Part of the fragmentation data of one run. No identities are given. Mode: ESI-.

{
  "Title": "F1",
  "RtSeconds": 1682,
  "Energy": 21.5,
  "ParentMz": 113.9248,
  "masses": [68.994, 69.998, 113.925, 59.049],
  "heights": [100, 84, 29, 5]
}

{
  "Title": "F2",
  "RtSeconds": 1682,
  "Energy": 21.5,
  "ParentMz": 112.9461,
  "masses": [68.994],
  "heights": [100]
}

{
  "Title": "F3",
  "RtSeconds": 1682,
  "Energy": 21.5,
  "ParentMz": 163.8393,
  "masses": [163.839, 120.044],
  "heights": [100, 9]
}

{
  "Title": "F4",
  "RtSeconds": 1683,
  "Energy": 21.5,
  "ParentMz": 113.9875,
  "masses": [68.994, 69.998, 113.987, 59.049, 97.930],
  "heights": [100, 77, 19, 5, 4]
}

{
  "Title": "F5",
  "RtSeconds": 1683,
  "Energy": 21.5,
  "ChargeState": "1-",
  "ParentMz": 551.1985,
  "masses": [112.984, 68.994],
  "heights": [100, 11]
}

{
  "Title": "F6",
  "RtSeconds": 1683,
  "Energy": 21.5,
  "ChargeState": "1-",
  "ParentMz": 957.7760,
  "masses": [842.204, 651.913, 516.581, 248.080, 113.000],
  "heights": [100, 94, 89, 89, 86]
}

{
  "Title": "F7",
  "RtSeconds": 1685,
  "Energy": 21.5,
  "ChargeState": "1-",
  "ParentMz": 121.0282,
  "masses": [121.028, 70.890, 94.028, 88.866, 56.067],
  "heights": [100, 10, 3, 2, 2]
}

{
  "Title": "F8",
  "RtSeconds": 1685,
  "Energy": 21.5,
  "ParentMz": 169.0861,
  "masses": [125.096, 169.086, 134.864, 125.060, 71.049, 97.064, 123.080],
  "heights": [100, 33, 10, 10, 9, 7, 4]
}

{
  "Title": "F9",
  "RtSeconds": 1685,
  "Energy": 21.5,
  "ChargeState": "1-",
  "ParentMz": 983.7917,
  "masses": [70.656, 890.746, 310.750, 95.352],
  "heights": [100, 16, 16, 14]
}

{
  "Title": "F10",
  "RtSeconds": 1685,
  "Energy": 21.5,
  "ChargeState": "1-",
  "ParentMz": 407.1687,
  "masses": [112.984, 70.635, 68.994],
  "heights": [100, 17, 7]
}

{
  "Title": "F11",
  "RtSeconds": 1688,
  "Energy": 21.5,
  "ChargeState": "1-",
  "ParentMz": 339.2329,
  "masses": [339.233, 163.111],
  "heights": [100, 3]
}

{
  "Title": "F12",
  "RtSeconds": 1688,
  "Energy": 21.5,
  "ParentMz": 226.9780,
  "masses": [112.984, 68.994],
  "heights": [100, 8]
}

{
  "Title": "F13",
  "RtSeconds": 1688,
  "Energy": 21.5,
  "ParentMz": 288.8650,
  "masses": [256.875, 162.888],
  "heights": [100, 9]
}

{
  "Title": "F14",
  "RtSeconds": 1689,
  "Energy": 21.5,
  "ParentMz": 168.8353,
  "masses": [125.096, 168.835, 71.049, 97.064, 125.059, 134.864],
  "heights": [100, 79, 8, 7, 6, 4]
}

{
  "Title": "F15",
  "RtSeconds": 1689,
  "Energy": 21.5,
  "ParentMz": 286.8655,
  "masses": [254.875, 112.984, 160.888, 255.876],
  "heights": [100, 15, 10, 4]
}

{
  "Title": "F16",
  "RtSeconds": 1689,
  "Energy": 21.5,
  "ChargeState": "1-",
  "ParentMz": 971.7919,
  "masses": [71.193, 367.359, 971.788, 144.783, 304.899],
  "heights": [100, 95, 34, 22, 22]
}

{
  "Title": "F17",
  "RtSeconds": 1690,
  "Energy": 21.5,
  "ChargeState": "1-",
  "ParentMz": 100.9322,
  "masses": [100.932, 100.925, 99.924, 100.944, 101.023],
  "heights": [100, 56, 37, 27, 3]
}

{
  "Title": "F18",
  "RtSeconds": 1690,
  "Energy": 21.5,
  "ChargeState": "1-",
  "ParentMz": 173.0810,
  "masses": [173.081, 111.080, 129.878, 59.012, 129.091, 127.111, 112.984, 129.054, 99.924, 156.894, 128.939, 169.817],
  "heights": [100, 62, 11, 9, 7, 7, 5, 4, 4, 3, 3, 3]
}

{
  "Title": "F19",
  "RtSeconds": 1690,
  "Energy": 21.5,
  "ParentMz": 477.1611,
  "masses": [343.176, 89.023, 107.059, 179.193, 166.076],
  "heights": [100, 5, 5, 5, 4]
}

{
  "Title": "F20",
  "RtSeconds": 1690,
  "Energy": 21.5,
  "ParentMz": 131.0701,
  "masses": [87.044, 131.070, 85.064, 113.925, 99.924, 113.023, 96.038, 53.923, 92.990],
  "heights": [100, 78, 59, 43, 37, 17, 14, 13, 13]
}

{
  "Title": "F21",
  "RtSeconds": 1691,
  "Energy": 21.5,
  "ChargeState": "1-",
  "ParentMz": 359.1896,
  "masses": [233.165, 112.984, 347.335, 313.325, 145.895],
  "heights": [100, 70, 58, 56, 47]
}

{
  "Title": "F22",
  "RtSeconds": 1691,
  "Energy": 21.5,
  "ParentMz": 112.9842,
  "masses": [68.994, 112.984],
  "heights": [100, 9]
}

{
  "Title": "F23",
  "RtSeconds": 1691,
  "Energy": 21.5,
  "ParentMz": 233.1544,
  "masses": [233.153, 138.999, 188.943, 112.984, 200.939, 201.939, 200.864, 159.065, 201.863, 97.064, 83.048, 159.892, 139.893, 158.931],
  "heights": [100, 11, 5, 4, 4, 4, 3, 3, 2, 1, 1, 1, 1, 1]
}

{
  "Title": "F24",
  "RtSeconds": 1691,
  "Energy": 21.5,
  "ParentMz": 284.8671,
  "masses": [252.877, 158.889, 112.984],
  "heights": [100, 13, 9]
}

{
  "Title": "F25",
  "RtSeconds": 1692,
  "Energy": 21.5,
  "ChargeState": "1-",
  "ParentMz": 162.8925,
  "masses": [162.893, 119.049, 118.991, 135.007, 53.019, 102.043],
  "heights": [100, 6, 6, 2, 2, 2]
}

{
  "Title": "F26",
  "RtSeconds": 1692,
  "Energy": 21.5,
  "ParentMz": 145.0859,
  "masses": [115.919, 100.932, 101.059, 83.049, 145.086, 116.919, 99.080, 99.925, 116.927, 101.932],
  "heights": [100, 40, 24, 23, 18, 12, 10, 5, 4, 4]
}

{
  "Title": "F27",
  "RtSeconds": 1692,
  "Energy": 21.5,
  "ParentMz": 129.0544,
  "masses": [85.028, 61.987, 101.023, 129.054, 53.034],
  "heights": [100, 55, 38, 20, 16]
}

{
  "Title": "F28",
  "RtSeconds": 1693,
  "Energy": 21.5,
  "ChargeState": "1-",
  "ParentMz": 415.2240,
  "masses": [112.984, 109.112, 315.387, 123.915, 109.121],
  "heights": [100, 91, 88, 80, 79]
}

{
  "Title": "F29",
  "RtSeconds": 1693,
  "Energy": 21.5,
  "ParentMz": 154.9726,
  "masses": [112.984, 60.986, 68.994, 58.990],
  "heights": [100, 26, 16, 10]
}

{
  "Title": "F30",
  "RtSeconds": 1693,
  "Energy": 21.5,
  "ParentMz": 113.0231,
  "masses": [68.994],
  "heights": [100]
}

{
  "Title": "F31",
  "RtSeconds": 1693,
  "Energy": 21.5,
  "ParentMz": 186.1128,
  "masses": [186.113, 125.096, 68.999, 158.892, 69.004, 142.897, 139.888, 115.919, 99.924, 142.094, 141.904, 57.974],
  "heights": [100, 56, 32, 24, 17, 12, 3, 3, 3, 2, 2, 2]
}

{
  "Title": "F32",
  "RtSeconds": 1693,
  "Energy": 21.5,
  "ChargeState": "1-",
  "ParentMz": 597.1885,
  "masses": [158.974, 115.919, 100.932, 112.984],
  "heights": [100, 48, 17, 15]
}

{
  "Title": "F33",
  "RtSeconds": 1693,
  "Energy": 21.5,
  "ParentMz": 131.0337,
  "masses": [87.044, 113.925, 85.064, 131.034, 59.012, 99.925, 69.033, 53.928, 62.981],
  "heights": [100, 40, 39, 34, 20, 15, 14, 12, 11]
}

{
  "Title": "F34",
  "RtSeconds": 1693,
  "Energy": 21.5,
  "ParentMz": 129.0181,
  "masses": [85.028, 129.018, 61.987],
  "heights": [100, 70, 35]
}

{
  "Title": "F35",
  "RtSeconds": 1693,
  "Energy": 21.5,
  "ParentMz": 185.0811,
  "masses": [156.894, 140.899, 141.091, 185.081, 71.087, 125.096, 138.889, 141.054, 141.904, 123.080],
  "heights": [100, 59, 46, 37, 18, 10, 7, 5, 5, 4]
}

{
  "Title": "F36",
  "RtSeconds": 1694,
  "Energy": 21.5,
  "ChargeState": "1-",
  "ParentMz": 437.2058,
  "masses": [112.984, 68.994],
  "heights": [100, 11]
}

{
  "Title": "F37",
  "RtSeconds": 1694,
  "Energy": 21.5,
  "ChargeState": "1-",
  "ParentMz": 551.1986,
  "masses": [112.984, 68.994],
  "heights": [100, 10]
}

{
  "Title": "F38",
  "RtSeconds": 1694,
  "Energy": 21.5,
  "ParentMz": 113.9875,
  "masses": [68.994, 69.998, 113.988, 59.049],
  "heights": [100, 86, 20, 6]
}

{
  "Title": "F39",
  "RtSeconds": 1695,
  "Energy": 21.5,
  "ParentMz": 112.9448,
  "masses": [68.994],
  "heights": [100]
}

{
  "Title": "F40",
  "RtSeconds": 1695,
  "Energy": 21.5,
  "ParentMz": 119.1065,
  "masses": [100.924, 61.987, 101.923],
  "heights": [100, 46, 41]
}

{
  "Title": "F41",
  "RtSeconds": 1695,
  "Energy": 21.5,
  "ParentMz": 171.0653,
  "masses": [112.984, 127.075, 171.065, 76.956, 74.960, 127.112, 136.861, 134.864, 109.064, 111.080],
  "heights": [100, 92, 59, 49, 33, 15, 12, 12, 10, 9]
}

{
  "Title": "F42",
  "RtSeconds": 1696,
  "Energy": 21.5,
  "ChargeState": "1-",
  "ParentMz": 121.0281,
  "masses": [121.028, 101.004, 94.028, 94.042],
  "heights": [100, 2, 2, 2]
}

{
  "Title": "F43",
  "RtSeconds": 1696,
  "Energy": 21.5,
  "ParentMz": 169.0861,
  "masses": [125.096, 169.086, 71.049, 134.864, 125.059, 97.064],
  "heights": [100, 34, 9, 9, 8, 4]
}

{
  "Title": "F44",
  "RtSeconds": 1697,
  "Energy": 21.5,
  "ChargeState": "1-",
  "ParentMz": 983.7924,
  "masses": [381.375, 500.674, 603.175, 249.076, 113.020, 498.327, 108.896],
  "heights": [100, 67, 59, 57, 55, 52, 50]
}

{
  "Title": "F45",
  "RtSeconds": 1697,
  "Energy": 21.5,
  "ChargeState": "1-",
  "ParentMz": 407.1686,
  "masses": [112.984, 68.994, 336.276, 251.282, 150.991, 180.925],
  "heights": [100, 9, 5, 4, 4, 4]
}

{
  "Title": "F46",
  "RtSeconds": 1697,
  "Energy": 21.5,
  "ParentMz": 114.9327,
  "masses": [114.933, 68.994, 99.924, 70.914, 97.930, 71.012],
  "heights": [100, 77, 38, 25, 10, 5]
}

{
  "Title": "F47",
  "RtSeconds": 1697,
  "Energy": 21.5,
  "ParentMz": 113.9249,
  "masses": [68.994, 69.998, 113.925, 69.970, 69.975, 59.049],
  "heights": [100, 84, 30, 13, 7, 5]
}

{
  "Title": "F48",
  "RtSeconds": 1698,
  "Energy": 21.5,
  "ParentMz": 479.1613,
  "masses": [345.176, 389.168],
  "heights": [100, 4]
}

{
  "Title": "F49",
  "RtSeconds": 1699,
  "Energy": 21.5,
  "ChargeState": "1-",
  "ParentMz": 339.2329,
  "masses": [339.233, 163.111],
  "heights": [100, 4]
}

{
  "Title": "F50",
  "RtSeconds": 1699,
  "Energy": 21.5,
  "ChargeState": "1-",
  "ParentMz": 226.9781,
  "masses": [112.984, 68.994],
  "heights": [100, 9]
}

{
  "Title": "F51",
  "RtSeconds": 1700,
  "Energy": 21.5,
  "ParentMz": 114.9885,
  "masses": [68.994, 99.924, 97.930, 114.989, 71.012],
  "heights": [100, 73, 13, 10, 9]
}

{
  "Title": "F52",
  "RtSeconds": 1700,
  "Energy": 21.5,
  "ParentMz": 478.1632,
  "masses": [344.178, 70.071, 291.928, 447.085, 468.191, 466.553, 134.044],
  "heights": [100, 55, 6, 6, 6, 6, 5]
}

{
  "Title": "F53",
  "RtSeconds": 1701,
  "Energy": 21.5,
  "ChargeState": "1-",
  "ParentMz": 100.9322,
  "masses": [100.932, 100.925, 99.924, 100.944, 101.023],
  "heights": [100, 48, 35, 28, 2]
}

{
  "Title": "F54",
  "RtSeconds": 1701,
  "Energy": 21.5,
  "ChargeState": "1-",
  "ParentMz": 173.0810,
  "masses": [173.081, 111.080, 129.878, 112.984, 59.012, 129.091, 127.112, 78.953, 129.054, 76.957, 128.879, 156.893, 115.919, 155.071],
  "heights": [100, 54, 15, 8, 5, 5, 5, 5, 4, 4, 3, 3, 2, 2]
}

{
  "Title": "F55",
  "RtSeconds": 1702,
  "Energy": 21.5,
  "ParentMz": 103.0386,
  "masses": [57.033, 103.039, 59.049, 61.987],
  "heights": [100, 22, 21, 8]
}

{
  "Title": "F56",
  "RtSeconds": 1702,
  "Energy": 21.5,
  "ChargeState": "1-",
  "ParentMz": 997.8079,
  "masses": [395.389, 95.874, 460.709, 994.791, 650.766, 261.172, 590.764, 327.852, 72.973],
  "heights": [100, 87, 80, 74, 71, 66, 65, 64, 58]
}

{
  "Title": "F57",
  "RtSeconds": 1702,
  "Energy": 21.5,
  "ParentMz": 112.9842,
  "masses": [68.994, 112.984],
  "heights": [100, 10]
}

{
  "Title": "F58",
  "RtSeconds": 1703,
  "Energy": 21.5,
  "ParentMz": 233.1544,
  "masses": [233.153, 138.999, 112.984, 188.941, 201.940, 200.938, 159.064, 200.865, 176.941, 201.863, 159.892, 144.950, 157.882, 189.941],
  "heights": [100, 16, 6, 6, 5, 4, 2, 2, 2, 2, 1, 1, 1, 1]
}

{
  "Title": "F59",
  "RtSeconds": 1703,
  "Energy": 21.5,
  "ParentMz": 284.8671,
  "masses": [252.877, 158.890, 112.984, 284.867],
  "heights": [100, 9, 9, 4]
}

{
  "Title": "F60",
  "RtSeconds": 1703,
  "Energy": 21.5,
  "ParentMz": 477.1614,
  "masses": [343.176],
  "heights": [100]
}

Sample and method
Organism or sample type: Solanum lycopersicum
Instrument: Thermo Q Exactive Plus Orbitrap
Preparation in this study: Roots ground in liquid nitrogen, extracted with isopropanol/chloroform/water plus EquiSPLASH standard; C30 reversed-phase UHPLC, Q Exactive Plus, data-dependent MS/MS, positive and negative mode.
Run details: strain: Moneymaker; treatment: hypoxia (48 h waterlogging); method: C30 reversed phase, negative mode; extract: isopropanol/chloroform/methanol lipid extraction; material: roots
Dataset: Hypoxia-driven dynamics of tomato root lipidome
